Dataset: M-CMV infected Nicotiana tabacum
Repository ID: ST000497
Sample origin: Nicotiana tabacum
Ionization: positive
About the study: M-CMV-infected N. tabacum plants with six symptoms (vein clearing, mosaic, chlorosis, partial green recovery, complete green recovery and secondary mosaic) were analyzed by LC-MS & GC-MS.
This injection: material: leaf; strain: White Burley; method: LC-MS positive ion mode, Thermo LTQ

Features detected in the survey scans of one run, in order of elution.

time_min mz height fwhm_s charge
5.50 834.5 2.2e4 5 -
5.50 679.7 1.9e4 3 1
5.50 390.6 1.8e4 4 -
5.50 618.8 1.5e4 3 1
5.50 859.7 1.4e4 14 -
5.50 685.1 1.3e4 5 -
5.50 980.0 1.3e4 5 -
5.50 971.9 1.2e4 10 -
5.50 952.8 1.2e4 7 1
5.50 798.9 1.2e4 3 -
5.50 997.8 1.0e4 3 -
5.50 613.3 1.0e4 3 -
5.51 641.8 3.7e4 5 -
5.51 610.4 3.4e4 2 -
5.51 478.4 3.4e4 2 -
5.51 848.8 3.3e4 3 1
5.51 923.7 3.3e4 4 1
5.51 779.8 3.2e4 3 -
5.51 845.8 3.0e4 3 1
5.51 882.1 2.7e4 5 1
5.51 861.8 2.2e4 3 -
5.51 862.8 2.1e4 3 -
5.51 854.8 2.1e4 5 -
5.51 839.8 2.0e4 3 -
5.51 918.8 2.0e4 5 -
5.51 393.4 1.9e4 3 -
5.51 840.7 1.8e4 3 -
5.51 431.3 1.8e4 3 1
5.51 751.8 1.7e4 3 1
5.51 841.7 1.6e4 2 -
5.51 741.5 1.6e4 3 -
5.51 975.1 1.6e4 2 -
5.51 735.7 1.6e4 2 -
5.51 817.8 1.6e4 7 -
5.51 819.8 1.5e4 3 -
5.51 892.7 1.4e4 5 -
5.51 774.8 1.3e4 6 -
5.51 940.5 1.3e4 3 -
5.51 912.9 1.2e4 3 -
5.51 793.6 1.2e4 9 -
5.51 999.5 1.1e4 3 -
5.51 645.8 1.1e4 3 -
5.51 363.3 1.1e4 12 -
5.52 660.6 4.4e4 1 -
5.52 729.6 4.3e4 3 -
5.52 874.8 3.5e4 2 1
5.52 815.8 3.3e4 6 -
5.52 901.6 3.2e4 5 1
5.52 977.5 2.8e4 2 -
5.52 910.7 2.8e4 4 -
5.52 500.4 2.1e4 4 -
5.52 378.6 2.1e4 3 -
5.52 930.9 2.1e4 2 -
5.52 727.0 2.1e4 3 -
5.52 591.8 1.9e4 4 -
5.52 833.9 1.8e4 10 1
5.52 710.7 1.7e4 2 1
5.52 361.6 1.7e4 3 -
5.52 937.9 1.7e4 8 -
5.52 427.4 1.7e4 3 -
5.52 742.6 1.6e4 5 -
5.52 936.8 1.5e4 6 -
5.52 822.8 1.5e4 5 1
5.52 414.4 1.5e4 3 -
5.52 796.8 1.5e4 3 -
5.52 685.8 1.3e4 3 -
5.52 811.7 1.2e4 7 -
5.52 994.7 1.1e4 9 -
5.52 825.8 1.1e4 5 -
5.52 956.9 1.1e4 3 -
5.52 898.5 1.1e4 4 -
5.52 383.6 1.0e4 10 -
5.52 675.5 1.0e4 4 -
5.52 933.8 4.3e4 3 1
5.52 384.4 3.6e4 2 1
5.52 601.4 3.6e4 2 -
5.52 428.1 3.3e4 3 -
5.52 800.8 3.1e4 5 -
5.52 423.4 2.8e4 2 -
5.52 539.6 2.8e4 2 -
5.52 928.7 2.7e4 3 -
5.52 847.9 2.5e4 5 -
5.52 328.3 2.4e4 5 -
5.52 763.0 2.3e4 3 -
5.52 965.1 2.3e4 5 -
5.52 600.3 2.1e4 3 -
5.52 740.5 2.0e4 3 -
5.52 718.7 1.9e4 2 -
5.52 804.9 1.8e4 5 -
5.52 703.7 1.8e4 10 1
5.52 827.8 1.6e4 6 1
5.52 938.5 1.6e4 6 -
5.52 805.8 1.6e4 5 -
5.52 892.0 1.5e4 13 -
5.52 596.7 1.5e4 7 -
5.52 160.3 1.5e4 12 -
5.52 745.0 1.5e4 3 -
5.52 684.7 1.5e4 3 -
5.52 583.6 1.5e4 4 -
5.52 833.1 1.4e4 2 -
